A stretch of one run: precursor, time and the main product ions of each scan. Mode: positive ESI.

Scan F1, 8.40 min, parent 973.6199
**abundant [over 50%]** 973.620
**less abundant [15 to 50%]** 497.271, 952.634
**low abundance [up to 15%]** 445.652, 498.282, 499.378, 631.414, 666.948, 951.639, 953.638

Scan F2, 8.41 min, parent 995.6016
**abundant [over 50%]** 995.598
**low abundance [up to 15%]** 297.281, 363.191, 548.265, 567.629, 586.904, 598.290, 827.367, 855.508, 992.725

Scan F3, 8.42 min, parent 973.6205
**abundant [over 50%]** 497.269, 973.622
**less abundant [15 to 50%]** 952.638, 953.632
**low abundance [up to 15%]** 386.217, 490.853, 495.253, 497.354, 499.250, 499.396

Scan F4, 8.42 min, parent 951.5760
**abundant [over 50%]** 951.575
**low abundance [up to 15%]** 133.084, 229.177, 365.138, 467.568, 476.447, 484.247, 495.267, 524.464, 599.265

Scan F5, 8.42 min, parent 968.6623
**abundant [over 50%]** 497.268, 951.638
**less abundant [15 to 50%]** 495.256, 952.639
**low abundance [up to 15%]** 141.165, 229.215, 273.241, 498.272, 499.370, 953.642

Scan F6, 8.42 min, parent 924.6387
**abundant [over 50%]** 922.009
**less abundant [15 to 50%]** 907.605, 923.017
**low abundance [up to 15%]** 133.083, 141.164, 415.252, 499.378, 908.616, 909.624, 921.559

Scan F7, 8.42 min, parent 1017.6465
**abundant [over 50%]** 1017.640
**less abundant [15 to 50%]** 1013.498, 1014.490
**low abundance [up to 15%]** 273.238, 452.854, 556.283, 996.648, 996.685, 997.669, 1015.499

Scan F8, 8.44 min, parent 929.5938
**abundant [over 50%]** 929.594
**less abundant [15 to 50%]** 337.103, 927.471
**low abundance [up to 15%]** 177.110, 342.795, 436.743, 448.753, 561.346, 908.615, 909.610

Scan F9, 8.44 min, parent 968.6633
**abundant [over 50%]** 951.640, 952.644
**less abundant [15 to 50%]** 141.166, 497.272
**low abundance [up to 15%]** 495.254, 499.372, 547.318, 953.624, 953.669, 965.577

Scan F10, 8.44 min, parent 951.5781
**abundant [over 50%]** 951.573
**low abundance [up to 15%]** 155.102, 428.396, 428.833, 441.283, 479.255, 495.259, 609.316, 695.633, 947.573

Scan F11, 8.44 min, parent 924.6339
**abundant [over 50%]** 922.009
**less abundant [15 to 50%]** 907.611, 923.013
**low abundance [up to 15%]** 133.083, 221.132, 229.213, 273.244, 609.320, 908.611, 909.610

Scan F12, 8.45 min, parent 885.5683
**abundant [over 50%]** 885.567
**low abundance [up to 15%]** 177.113, 227.129, 331.950, 489.330, 547.066, 581.301, 615.417, 865.578, 883.387

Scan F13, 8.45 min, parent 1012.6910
**abundant [over 50%]** 995.665, 996.660
**less abundant [15 to 50%]** 997.664
**low abundance [up to 15%]** 177.115, 185.186, 337.097, 379.207, 449.412, 537.023, 705.643

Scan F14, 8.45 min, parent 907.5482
**abundant [over 50%]** 907.548
**low abundance [up to 15%]** 133.088, 149.099, 253.811, 313.180, 543.578, 623.267, 865.461, 903.354, 905.532

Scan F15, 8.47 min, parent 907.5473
**abundant [over 50%]** 907.545
**low abundance [up to 15%]** 381.896, 388.401, 413.329, 420.449, 447.314, 605.312, 609.310, 904.572, 905.552

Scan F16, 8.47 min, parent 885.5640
**abundant [over 50%]** 885.568
**low abundance [up to 15%]** 184.073, 337.109, 343.354, 489.339, 569.314, 603.530, 864.562, 864.607, 883.433

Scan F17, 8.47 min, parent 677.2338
**abundant [over 50%]** 337.102, 365.134
**less abundant [15 to 50%]** 366.140, 677.234
**low abundance [up to 15%]** 105.035, 163.073, 291.062, 512.430, 514.412, 555.192

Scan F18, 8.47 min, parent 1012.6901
**abundant [over 50%]** 995.662, 996.666
**less abundant [15 to 50%]** 997.662
**low abundance [up to 15%]** 239.069, 530.249, 571.304, 642.544, 695.356, 951.579, 998.680

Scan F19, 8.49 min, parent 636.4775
**abundant [over 50%]** 175.131, 325.198, 337.103
**less abundant [15 to 50%]** 117.092, 233.173, 291.215
**low abundance [up to 15%]** 115.074, 149.057, 157.125, 447.287

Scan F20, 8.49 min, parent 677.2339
**abundant [over 50%]** 337.104, 365.134
**less abundant [15 to 50%]** 677.232
**low abundance [up to 15%]** 138.089, 163.074, 338.108, 366.138, 514.410, 515.409, 555.197

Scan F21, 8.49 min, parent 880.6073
**abundant [over 50%]** 863.583
**less abundant [15 to 50%]** 229.217, 864.590, 865.580
**low abundance [up to 15%]** 177.123, 273.233, 537.344, 565.321, 591.357, 878.630

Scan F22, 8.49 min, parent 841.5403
**abundant [over 50%]** 841.535
**less abundant [15 to 50%]** 497.272
**low abundance [up to 15%]** 184.072, 429.026, 445.313, 489.350, 498.274, 499.271, 602.326, 656.561

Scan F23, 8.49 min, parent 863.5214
**abundant [over 50%]** 863.524
**low abundance [up to 15%]** 89.061, 149.057, 184.074, 229.212, 317.704, 333.707, 523.290, 549.281, 551.319

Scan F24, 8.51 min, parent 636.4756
**abundant [over 50%]** 117.093, 325.195, 337.103
**less abundant [15 to 50%]** 175.132, 186.123, 233.175, 291.216
**low abundance [up to 15%]** 349.251, 365.137, 389.253

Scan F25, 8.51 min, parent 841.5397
**abundant [over 50%]** 841.541
**less abundant [15 to 50%]** 601.309
**low abundance [up to 15%]** 133.085, 261.128, 365.134, 497.271, 501.291, 545.247, 602.309, 603.315

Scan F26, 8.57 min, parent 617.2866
**abundant [over 50%]** 615.427
**less abundant [15 to 50%]** 115.077, 132.075, 133.087, 203.018, 203.048, 338.167, 369.143, 561.220, 615.334

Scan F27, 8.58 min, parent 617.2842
**abundant [over 50%]** 617.286
**less abundant [15 to 50%]** 615.418
**low abundance [up to 15%]** 131.083, 301.215, 543.214, 561.230, 599.418, 614.443, 614.544, 615.465

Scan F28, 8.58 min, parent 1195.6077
**abundant [over 50%]** 617.284
**less abundant [15 to 50%]** 618.287
**low abundance [up to 15%]** 579.329, 601.311, 602.303, 615.291, 619.285, 620.285

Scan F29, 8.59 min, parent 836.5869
**abundant [over 50%]** 601.314
**less abundant [15 to 50%]** 261.129, 602.311, 819.556, 820.558
**low abundance [up to 15%]** 117.090, 133.084, 239.146, 273.234, 821.567

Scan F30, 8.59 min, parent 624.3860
**abundant [over 50%]** 180.988, 262.993
**less abundant [15 to 50%]** 199.001, 235.002, 244.982, 263.997, 319.055, 449.192
**low abundance [up to 15%]** 245.984, 281.002

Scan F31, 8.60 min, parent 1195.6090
**abundant [over 50%]** 617.286
**less abundant [15 to 50%]** 618.289
**low abundance [up to 15%]** 579.328, 601.313, 602.312, 615.287, 617.394, 617.473, 619.288, 620.283

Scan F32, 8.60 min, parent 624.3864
**abundant [over 50%]** 262.993
**less abundant [15 to 50%]** 180.990, 319.056, 449.186
**low abundance [up to 15%]** 198.999, 234.999, 237.051, 505.256, 621.410, 622.024

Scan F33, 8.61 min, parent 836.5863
**abundant [over 50%]** 601.311, 819.558
**less abundant [15 to 50%]** 185.186, 261.131, 602.318, 820.559
**low abundance [up to 15%]** 229.212, 273.239, 301.105, 821.569

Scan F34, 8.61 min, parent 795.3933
**abundant [over 50%]** 481.277
**less abundant [15 to 50%]** 337.105, 482.278
**low abundance [up to 15%]** 184.073, 338.101, 415.241, 483.380, 601.310, 775.531, 776.538

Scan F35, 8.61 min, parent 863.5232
**abundant [over 50%]** 863.526
**low abundance [up to 15%]** 144.095, 184.071, 195.122, 317.102, 481.272, 601.311, 602.311, 725.412, 860.562

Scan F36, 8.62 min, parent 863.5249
**abundant [over 50%]** 863.526
**low abundance [up to 15%]** 111.127, 141.168, 177.106, 229.221, 405.297, 467.265, 545.288, 573.323, 603.530

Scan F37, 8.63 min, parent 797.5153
**abundant [over 50%]** 337.104, 481.272, 482.277, 797.519
**less abundant [15 to 50%]** 184.073, 479.260, 776.530
**low abundance [up to 15%]** 338.103, 483.280, 483.382

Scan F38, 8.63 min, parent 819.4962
**abundant [over 50%]** 819.495
**less abundant [15 to 50%]** 365.135
**low abundance [up to 15%]** 177.108, 184.071, 185.081, 366.137, 385.219, 479.261, 481.273, 503.361

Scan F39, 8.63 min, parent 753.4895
**abundant [over 50%]** 753.487
**low abundance [up to 15%]** 173.135, 179.121, 184.073, 339.288, 367.113, 437.221, 463.244, 601.308, 751.502

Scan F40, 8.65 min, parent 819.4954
**abundant [over 50%]** 819.496
**less abundant [15 to 50%]** 365.133
**low abundance [up to 15%]** 153.136, 184.074, 319.130, 395.026, 469.097, 479.258, 481.272, 636.590

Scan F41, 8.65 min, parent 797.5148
**abundant [over 50%]** 481.275, 797.514
**less abundant [15 to 50%]** 337.105, 483.377
**low abundance [up to 15%]** 184.071, 445.319, 482.273, 484.390, 601.311, 795.535

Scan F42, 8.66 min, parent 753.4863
**abundant [over 50%]** 753.487
**low abundance [up to 15%]** 133.084, 184.070, 323.087, 337.097, 337.265, 401.286, 436.227, 552.291, 751.500

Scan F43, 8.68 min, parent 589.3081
**abundant [over 50%]** 589.306
**less abundant [15 to 50%]** 143.033, 227.089, 233.089, 379.211, 397.220, 533.251
**low abundance [up to 15%]** 189.035, 245.105, 380.203

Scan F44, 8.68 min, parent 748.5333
**abundant [over 50%]** 184.071, 435.213, 731.505
**less abundant [15 to 50%]** 337.102, 436.217, 606.552, 732.504, 745.491
**low abundance [up to 15%]** 141.161, 591.350

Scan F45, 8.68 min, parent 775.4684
**abundant [over 50%]** 775.467
**less abundant [15 to 50%]** 184.072
**low abundance [up to 15%]** 193.119, 195.099, 249.145, 249.895, 337.103, 365.129, 773.382, 773.526

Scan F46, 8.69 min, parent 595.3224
**abundant [over 50%]** 180.989, 262.995
**less abundant [15 to 50%]** 235.001, 319.056
**low abundance [up to 15%]** 99.008, 198.999, 237.052, 244.985, 393.130, 449.189

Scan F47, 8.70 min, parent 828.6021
**abundant [over 50%]** 309.278
**low abundance [up to 15%]** 133.085, 221.145, 310.281, 311.286, 441.358, 515.278, 589.303, 811.575, 828.604

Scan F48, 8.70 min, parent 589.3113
**abundant [over 50%]** 209.055, 265.119, 589.306
**less abundant [15 to 50%]** 163.052, 227.090, 266.125, 397.214
**low abundance [up to 15%]** 149.133, 245.106, 398.231

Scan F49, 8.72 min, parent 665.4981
**abundant [over 50%]** 117.092, 175.133, 233.176, 291.217, 325.200, 365.134
**less abundant [15 to 50%]** 149.059, 349.254, 389.248, 663.445

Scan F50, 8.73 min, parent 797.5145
**abundant [over 50%]** 797.511
**low abundance [up to 15%]** 163.074, 184.074, 323.086, 337.099, 463.238, 481.278, 483.388, 667.496, 776.539

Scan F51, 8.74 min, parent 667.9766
**abundant [over 50%]** 117.091, 175.132, 233.173, 325.198, 365.132, 665.429
**less abundant [15 to 50%]** 115.074, 186.126, 291.216, 447.292

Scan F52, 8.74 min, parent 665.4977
**abundant [over 50%]** 117.089, 175.133, 233.173, 325.199, 365.137
**less abundant [15 to 50%]** 234.176, 389.247, 407.292, 447.292, 663.439

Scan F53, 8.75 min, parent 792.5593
**abundant [over 50%]** 789.531, 790.533
**less abundant [15 to 50%]** 184.073, 551.321, 552.325, 605.552, 775.533, 776.534
**low abundance [up to 15%]** 133.085, 273.242

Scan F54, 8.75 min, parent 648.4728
**abundant [over 50%]** 337.103
**low abundance [up to 15%]** 117.089, 149.059, 195.097, 281.135, 338.105, 519.260, 547.237, 645.404, 648.466

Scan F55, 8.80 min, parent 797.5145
**abundant [over 50%]** 797.512
**less abundant [15 to 50%]** 184.071
**low abundance [up to 15%]** 99.114, 337.113, 401.282, 552.327, 731.453, 738.319, 776.539, 795.652

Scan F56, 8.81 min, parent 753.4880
**abundant [over 50%]** 753.486
**low abundance [up to 15%]** 184.072, 309.290, 311.292, 323.080, 401.292, 436.220, 439.324, 617.427, 751.505

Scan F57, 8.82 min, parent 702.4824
**abundant [over 50%]** 184.072, 702.478
**low abundance [up to 15%]** 133.088, 163.074, 311.280, 339.292, 387.240, 447.289, 687.479, 688.493

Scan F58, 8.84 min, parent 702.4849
**abundant [over 50%]** 184.073
**less abundant [15 to 50%]** 702.482
**low abundance [up to 15%]** 117.093, 175.134, 329.205, 339.289, 349.051, 367.056, 371.241, 687.475

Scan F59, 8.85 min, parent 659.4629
**abundant [over 50%]** 657.453
**low abundance [up to 15%]** 115.077, 133.088, 175.130, 221.195, 233.175, 447.284, 503.300, 643.456, 659.458

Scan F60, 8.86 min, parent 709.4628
**abundant [over 50%]** 365.133, 709.463
**less abundant [15 to 50%]** 366.140
**low abundance [up to 15%]** 253.176, 353.214, 357.262, 401.281, 437.233, 706.390, 707.463

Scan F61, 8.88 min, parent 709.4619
**abundant [over 50%]** 709.463
**less abundant [15 to 50%]** 365.135
**low abundance [up to 15%]** 184.073, 323.088, 357.261, 366.139, 401.287, 706.379, 707.394, 707.482

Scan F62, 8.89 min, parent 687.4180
**abundant [over 50%]** 687.419
**low abundance [up to 15%]** 85.102, 221.150, 282.282, 337.106, 389.166, 526.446, 684.467, 685.411, 685.465

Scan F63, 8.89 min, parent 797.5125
**abundant [over 50%]** 797.516
**less abundant [15 to 50%]** 184.072, 337.102
**low abundance [up to 15%]** 169.120, 175.095, 177.110, 199.132, 322.242, 323.098, 776.533

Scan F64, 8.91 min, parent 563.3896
**abundant [over 50%]** 207.135, 309.278
**less abundant [15 to 50%]** 251.126, 310.280
**low abundance [up to 15%]** 165.087, 207.097, 208.136, 249.142, 267.159, 561.422

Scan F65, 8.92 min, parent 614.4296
**abundant [over 50%]** 614.426
**less abundant [15 to 50%]** 337.104
**low abundance [up to 15%]** 89.061, 159.123, 167.105, 203.013, 451.192, 459.274, 497.324, 599.428

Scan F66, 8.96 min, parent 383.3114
**abundant [over 50%]** 383.311
**low abundance [up to 15%]** 106.074, 119.081, 121.103, 135.115, 157.104, 173.133, 184.114, 186.224, 219.122

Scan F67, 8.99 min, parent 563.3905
**abundant [over 50%]** 207.133, 309.276
**less abundant [15 to 50%]** 207.099, 208.143, 249.144, 251.124
**low abundance [up to 15%]** 149.131, 267.149, 310.279, 325.206

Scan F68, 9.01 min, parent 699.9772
**abundant [over 50%]** 367.064, 423.125, 699.975
**less abundant [15 to 50%]** 117.090, 184.071, 215.144, 233.173, 425.144, 479.189, 679.457

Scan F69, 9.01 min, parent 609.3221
**abundant [over 50%]** 309.275, 609.323
**less abundant [15 to 50%]** 310.281, 327.224, 553.262
**low abundance [up to 15%]** 479.261, 497.195, 507.250, 554.262, 607.359

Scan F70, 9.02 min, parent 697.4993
**abundant [over 50%]** 117.091, 175.132, 233.175
**less abundant [15 to 50%]** 115.075, 157.120, 186.123, 291.214, 389.251, 447.290, 505.336

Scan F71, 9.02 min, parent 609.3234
**abundant [over 50%]** 309.276, 327.225, 609.321
**less abundant [15 to 50%]** 310.279, 479.262, 553.262
**low abundance [up to 15%]** 395.358, 413.375, 497.198, 507.255

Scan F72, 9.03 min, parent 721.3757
**abundant [over 50%]** 721.377
**low abundance [up to 15%]** 184.073, 185.074, 233.038, 247.094, 329.010, 665.323, 701.489, 719.370, 719.480

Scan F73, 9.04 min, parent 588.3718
**abundant [over 50%]** 209.007, 237.002, 255.011
**less abundant [15 to 50%]** 190.994
**low abundance [up to 15%]** 165.020, 210.008, 227.017, 238.006, 256.013, 311.074

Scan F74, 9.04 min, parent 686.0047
**abundant [over 50%]** 117.091, 157.123, 233.173
**less abundant [15 to 50%]** 115.074, 175.132, 291.218, 351.073, 369.078, 425.140, 465.337

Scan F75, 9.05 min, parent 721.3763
**abundant [over 50%]** 721.372
**low abundance [up to 15%]** 177.116, 184.074, 323.090, 337.100, 365.053, 533.320, 577.517, 665.314, 719.495

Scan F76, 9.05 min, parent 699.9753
**abundant [over 50%]** 175.132, 186.125, 425.144, 699.974
**less abundant [15 to 50%]** 117.092, 184.074, 369.078, 389.252, 423.129, 611.337

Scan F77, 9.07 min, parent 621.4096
**abundant [over 50%]** 337.101, 621.412
**less abundant [15 to 50%]** 239.016, 313.232, 338.112, 619.470
**low abundance [up to 15%]** 211.024, 285.014, 323.143, 357.266

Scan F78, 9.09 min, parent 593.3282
**abundant [over 50%]** 593.326
**less abundant [15 to 50%]** 133.085, 199.128, 481.204, 537.266, 538.272, 591.393
**low abundance [up to 15%]** 157.120, 437.223, 591.318

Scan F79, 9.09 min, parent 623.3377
**abundant [over 50%]** 621.411, 623.341
**less abundant [15 to 50%]** 337.103, 357.255, 567.282
**low abundance [up to 15%]** 199.134, 313.232, 314.238, 521.275, 621.320

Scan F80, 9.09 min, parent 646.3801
**abundant [over 50%]** 267.014, 643.390
**less abundant [15 to 50%]** 221.006, 249.003, 313.018, 323.077, 365.132, 644.390
**low abundance [up to 15%]** 285.024, 644.458

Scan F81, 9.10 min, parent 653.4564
**abundant [over 50%]** 337.103
**less abundant [15 to 50%]** 338.104, 651.333
**low abundance [up to 15%]** 87.043, 117.091, 177.119, 203.124, 261.170, 365.132, 651.423

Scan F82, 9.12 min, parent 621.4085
**abundant [over 50%]** 621.407
**less abundant [15 to 50%]** 337.108, 357.265, 619.452
**low abundance [up to 15%]** 167.033, 267.084, 285.031, 313.229, 338.108, 393.196

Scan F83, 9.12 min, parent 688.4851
**abundant [over 50%]** 115.075, 117.091, 175.126, 337.102, 571.392, 685.479
**less abundant [15 to 50%]** 229.139, 233.177, 365.123, 425.144

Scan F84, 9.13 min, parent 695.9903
**abundant [over 50%]** 115.074, 117.091, 175.131, 233.173
**less abundant [15 to 50%]** 157.123, 231.157, 291.216, 505.349, 563.380, 693.466

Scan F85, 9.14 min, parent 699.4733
**abundant [over 50%]** 117.092, 175.131, 699.474
**less abundant [15 to 50%]** 115.077, 233.176, 339.289, 367.062, 389.255, 447.292, 479.186

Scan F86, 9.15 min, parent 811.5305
**abundant [over 50%]** 184.071, 811.530
**less abundant [15 to 50%]** 283.268
**low abundance [up to 15%]** 100.121, 146.983, 177.115, 495.251, 751.523, 808.562, 809.595

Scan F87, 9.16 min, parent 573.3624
**abundant [over 50%]** 257.030
**less abundant [15 to 50%]** 183.029, 211.023, 239.018
**low abundance [up to 15%]** 139.038, 165.019, 193.013, 261.112, 337.103, 365.136

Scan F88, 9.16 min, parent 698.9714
**abundant [over 50%]** 698.963
**less abundant [15 to 50%]** 115.076, 175.132, 184.071, 233.173, 349.260, 367.067, 423.129, 425.142, 445.275

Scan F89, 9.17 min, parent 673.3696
**abundant [over 50%]** 407.202, 673.370
**less abundant [15 to 50%]** 617.304
**low abundance [up to 15%]** 278.984, 281.067, 321.024, 408.206, 487.174, 561.241, 671.436

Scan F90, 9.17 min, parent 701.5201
**abundant [over 50%]** 184.074, 698.464
**less abundant [15 to 50%]** 351.073, 369.079, 425.139, 540.463, 542.444, 698.974, 699.458, 699.973

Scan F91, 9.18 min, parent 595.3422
**abundant [over 50%]** 595.343
**less abundant [15 to 50%]** 539.278
**low abundance [up to 15%]** 257.031, 259.035, 465.208, 466.210, 483.219, 521.273, 540.283, 593.331

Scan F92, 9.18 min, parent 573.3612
**abundant [over 50%]** 257.028
**less abundant [15 to 50%]** 183.027, 211.021, 239.018
**low abundance [up to 15%]** 165.019, 167.035, 171.030, 258.034, 337.102, 571.333

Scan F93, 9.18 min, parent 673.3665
**abundant [over 50%]** 673.365
**less abundant [15 to 50%]** 407.201, 617.303
**low abundance [up to 15%]** 293.025, 395.154, 408.205, 487.162, 561.247, 599.300, 618.306

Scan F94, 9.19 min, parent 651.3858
**abundant [over 50%]** 278.989
**less abundant [15 to 50%]** 232.980, 337.105
**low abundance [up to 15%]** 207.004, 296.993, 335.051, 338.106, 353.061, 409.128, 649.424

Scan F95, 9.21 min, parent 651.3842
**abundant [over 50%]** 278.988
**less abundant [15 to 50%]** 207.003, 232.984, 297.001, 335.051, 337.103, 353.059
**low abundance [up to 15%]** 250.997, 338.104, 409.122

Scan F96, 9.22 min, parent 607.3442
**abundant [over 50%]** 607.342
**less abundant [15 to 50%]** 551.280, 605.328
**low abundance [up to 15%]** 153.021, 271.005, 273.126, 309.271, 497.193, 553.253, 605.402

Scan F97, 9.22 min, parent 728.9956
**abundant [over 50%]** 728.995
**less abundant [15 to 50%]** 117.091, 175.130, 186.122, 215.145, 233.174, 244.165, 389.251, 447.289, 726.474

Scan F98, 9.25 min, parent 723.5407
**abundant [over 50%]** 117.091, 175.132, 233.175, 291.215
**less abundant [15 to 50%]** 186.124, 389.250, 447.292, 505.332, 563.381, 721.375

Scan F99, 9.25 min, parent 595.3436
**abundant [over 50%]** 593.329, 595.345
**less abundant [15 to 50%]** 537.263, 539.277
**low abundance [up to 15%]** 149.119, 201.142, 259.026, 426.142, 465.207, 540.289

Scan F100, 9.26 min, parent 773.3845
**abundant [over 50%]** 184.073, 773.383
**less abundant [15 to 50%]** 527.233, 717.318, 771.472, 771.521
**low abundance [up to 15%]** 315.100, 453.198, 770.502, 771.586

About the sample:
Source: Homo sapiens
Instrument: maXis
Study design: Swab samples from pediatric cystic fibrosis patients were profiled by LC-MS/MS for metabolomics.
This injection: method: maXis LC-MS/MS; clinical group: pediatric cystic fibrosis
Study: Pediatric CF samples
